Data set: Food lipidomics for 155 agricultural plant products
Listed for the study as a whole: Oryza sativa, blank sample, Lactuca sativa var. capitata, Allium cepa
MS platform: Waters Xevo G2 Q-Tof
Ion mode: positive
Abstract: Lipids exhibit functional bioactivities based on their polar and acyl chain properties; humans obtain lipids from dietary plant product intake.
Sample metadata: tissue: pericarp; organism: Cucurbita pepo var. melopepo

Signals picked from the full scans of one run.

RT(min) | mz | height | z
6.93 | 889.763 | 5.2e2 | -
6.93 | 843.617 | 4.4e2 | -
6.93 | 393.352 | 4.2e2 | -
6.93 | 794.614 | 3.7e2 | -
6.93 | 907.517 | 3.5e2 | -
6.93 | 1448.961 | 3.2e2 | -
6.93 | 874.588 | 2.8e2 | -
6.93 | 1438.963 | 2.6e2 | -
6.94 | 147.931 | 1.2e3 | -
6.94 | 689.489 | 4.2e2 | -
6.94 | 813.655 | 3.8e2 | -
6.94 | 1078.842 | 3.4e2 | -
6.94 | 829.735 | 2.9e2 | -
6.94 | 395.374 | 2.8e2 | -
6.94 | 917.727 | 6.9e2 | -
6.94 | 395.356 | 2.5e2 | -
6.94 | 712.485 | 5.4e2 | -
6.94 | 874.752 | 5.0e2 | -
6.94 | 674.582 | 3.8e2 | -
6.95 | 888.770 | 6.1e2 | 1
6.95 | 884.722 | 3.7e2 | -
6.95 | 671.466 | 3.2e2 | -
6.95 | 889.719 | 3.1e2 | -
6.95 | 279.156 | 3.0e2 | -
6.95 | 777.621 | 2.6e2 | -
6.95 | 830.647 | 2.5e2 | -
6.95 | 1460.959 | 1.1e3 | 1
6.95 | 892.718 | 7.9e2 | -
6.95 | 828.648 | 6.9e2 | -
6.95 | 778.616 | 5.9e2 | -
6.95 | 882.671 | 5.9e2 | -
6.95 | 870.704 | 4.6e2 | -
6.95 | 169.134 | 3.3e2 | -
6.95 | 909.526 | 3.2e2 | -
6.95 | 733.593 | 3.0e2 | -
6.95 | 874.740 | 2.7e2 | -
6.96 | 847.302 | 9.3e2 | 1
6.96 | 1447.995 | 3.3e2 | -
6.97 | 894.545 | 8.3e2 | -
6.97 | 1462.980 | 7.7e2 | -
6.97 | 552.429 | 7.7e2 | -
6.97 | 689.502 | 5.4e2 | -
6.97 | 750.578 | 5.3e2 | -
6.97 | 875.763 | 4.4e2 | -
6.97 | 888.755 | 7.9e2 | -
6.97 | 758.560 | 6.6e2 | -
6.97 | 735.679 | 6.2e2 | -
6.97 | 695.457 | 5.9e2 | -
6.97 | 891.724 | 5.6e2 | -
6.97 | 1466.987 | 5.3e2 | -
6.97 | 879.724 | 3.9e2 | -
6.98 | 170.129 | 1.2e3 | -
6.98 | 846.294 | 1.1e3 | -
6.98 | 918.743 | 5.3e2 | -
6.98 | 687.568 | 8.1e2 | -
6.98 | 778.535 | 7.4e2 | -
6.98 | 392.294 | 6.6e2 | -
6.98 | 780.555 | 5.0e2 | -
6.98 | 573.490 | 3.6e2 | -
6.98 | 553.451 | 3.1e2 | -
6.99 | 829.653 | 5.7e2 | -
6.99 | 892.689 | 3.8e2 | -
6.99 | 129.101 | 3.5e2 | -
6.99 | 882.693 | 2.9e2 | -
6.99 | 149.932 | 1.2e3 | -
6.99 | 878.740 | 6.9e2 | -
6.99 | 847.285 | 6.0e2 | -
6.99 | 759.561 | 4.4e2 | -
6.99 | 568.422 | 3.1e2 | -
6.99 | 847.321 | 3.1e2 | -
6.99 | 716.528 | 2.4e2 | -
6.99 | 338.339 | 1.1e3 | -
6.99 | 581.467 | 5.2e2 | -
6.99 | 906.756 | 4.0e2 | -
6.99 | 888.700 | 3.3e2 | -
6.99 | 419.318 | 3.0e2 | -
7.00 | 757.560 | 1.0e3 | -
7.00 | 778.549 | 7.0e2 | -
7.00 | 580.470 | 6.8e2 | -
7.00 | 149.022 | 6.2e2 | -
7.00 | 1467.015 | 4.6e2 | -
7.00 | 190.963 | 4.6e2 | -
7.00 | 838.673 | 4.6e2 | -
7.00 | 735.689 | 3.8e2 | -
7.00 | 1467.957 | 2.5e2 | -
7.00 | 1464.989 | 1.2e3 | -
7.00 | 734.673 | 7.9e2 | -
7.00 | 190.953 | 7.5e2 | -
7.00 | 1465.974 | 7.0e2 | -
7.00 | 828.646 | 6.6e2 | -
7.00 | 724.683 | 5.4e2 | -
7.00 | 846.701 | 4.4e2 | -
7.00 | 892.705 | 3.6e2 | -
7.01 | 801.757 | 5.0e2 | -
7.01 | 711.479 | 3.3e2 | -
7.01 | 898.728 | 3.0e2 | -
7.01 | 907.506 | 2.9e2 | -
7.01 | 908.529 | 2.8e2 | -
7.01 | 780.538 | 2.4e2 | -
7.01 | 887.734 | 7.5e2 | -
7.01 | 779.546 | 6.1e2 | -
7.01 | 758.571 | 5.5e2 | -
7.02 | 750.608 | 9.8e2 | -
7.02 | 884.719 | 3.3e2 | -
7.02 | 882.672 | 3.3e2 | -
7.02 | 1468.003 | 2.5e2 | -
7.02 | 551.424 | 1.2e3 | -
7.02 | 905.731 | 5.0e2 | 1
7.02 | 171.147 | 3.7e2 | -
7.02 | 688.571 | 2.5e2 | -
7.03 | 856.517 | 1.1e3 | -
7.03 | 149.929 | 1.1e3 | -
7.03 | 338.340 | 7.6e2 | -
7.03 | 842.583 | 4.2e2 | -
7.03 | 687.589 | 6.7e2 | -
7.03 | 778.642 | 5.9e2 | -
7.03 | 580.455 | 4.8e2 | -
7.03 | 893.541 | 1.1e3 | 1
7.03 | 747.603 | 9.6e2 | -
7.03 | 188.958 | 7.7e2 | -
7.03 | 531.498 | 7.0e2 | -
7.03 | 885.715 | 4.8e2 | -
7.03 | 759.586 | 3.1e2 | -
7.04 | 893.557 | 8.4e2 | -
7.04 | 727.624 | 4.9e2 | -
7.04 | 800.765 | 2.9e2 | -
7.04 | 673.604 | 2.5e2 | -
7.05 | 1447.953 | 6.2e2 | -
7.05 | 1012.831 | 5.1e2 | -
7.05 | 895.525 | 2.8e2 | -
7.06 | 882.695 | 7.8e2 | -
7.06 | 892.532 | 5.2e2 | -
7.07 | 756.569 | 7.5e2 | -
7.07 | 690.499 | 7.3e2 | -
7.07 | 943.768 | 6.8e2 | -
7.07 | 929.744 | 5.8e2 | -
7.07 | 757.544 | 2.6e2 | -
7.09 | 817.626 | 1.1e3 | -
7.09 | 840.677 | 1.1e3 | -
7.09 | 710.470 | 9.1e2 | -
7.09 | 713.553 | 8.3e2 | -
7.09 | 777.619 | 6.9e2 | -
7.09 | 758.538 | 6.7e2 | -
7.09 | 833.587 | 6.6e2 | -
7.09 | 251.124 | 5.1e2 | -
7.09 | 869.687 | 4.7e2 | -
7.09 | 455.317 | 4.6e2 | -
7.09 | 409.378 | 3.6e2 | -
7.09 | 895.536 | 3.5e2 | -
7.09 | 814.555 | 3.0e2 | -
7.09 | 842.602 | 2.9e2 | -
7.11 | 779.635 | 1.4e3 | -
7.11 | 889.780 | 1.4e3 | -
7.11 | 699.605 | 1.3e3 | -
7.11 | 1468.017 | 6.4e2 | -
7.11 | 177.161 | 5.7e2 | -
7.11 | 509.364 | 4.4e2 | -
7.11 | 217.196 | 4.3e2 | -
7.11 | 898.682 | 4.2e2 | -
7.11 | 1464.957 | 4.1e2 | -
7.11 | 191.110 | 4.0e2 | -
7.11 | 1460.997 | 3.8e2 | -
7.11 | 205.196 | 3.3e2 | -
7.11 | 203.182 | 3.1e2 | -
7.11 | 1445.960 | 3.1e2 | -
7.11 | 1449.983 | 2.6e2 | -
7.15 | 872.582 | 1.2e3 | -
7.15 | 689.578 | 3.6e2 | -
7.15 | 688.460 | 3.5e2 | -
7.15 | 870.624 | 3.1e2 | -
7.15 | 129.101 | 2.8e2 | -
7.17 | 946.759 | 1.4e3 | 1
7.17 | 905.749 | 1.4e3 | -
7.17 | 962.768 | 7.7e2 | -
7.17 | 596.480 | 6.2e2 | -
7.17 | 964.760 | 5.4e2 | -
7.17 | 935.754 | 4.9e2 | -
7.17 | 691.515 | 3.7e2 | -
7.17 | 689.514 | 3.3e2 | -
7.19 | 1466.996 | 7.7e2 | -
7.19 | 693.455 | 2.8e2 | -
7.19 | 369.339 | 2.5e2 | -
7.22 | 699.666 | 8.9e2 | -
7.22 | 559.543 | 7.9e2 | -
7.22 | 537.455 | 3.2e2 | -
7.24 | 595.479 | 1.2e3 | -
7.24 | 919.736 | 9.5e2 | -
7.24 | 710.496 | 6.2e2 | -
7.24 | 149.025 | 6.2e2 | -
7.24 | 873.561 | 4.8e2 | -
7.24 | 915.563 | 2.5e2 | -
7.24 | 784.593 | 2.4e2 | -
7.25 | 595.493 | 1.4e3 | -
7.25 | 537.442 | 5.6e2 | -
7.25 | 689.596 | 4.1e2 | -
7.26 | 881.737 | 1.1e3 | -
7.26 | 914.787 | 9.5e2 | -
7.26 | 703.607 | 3.9e2 | -
7.26 | 915.802 | 3.8e2 | -
7.26 | 853.780 | 3.7e2 | -
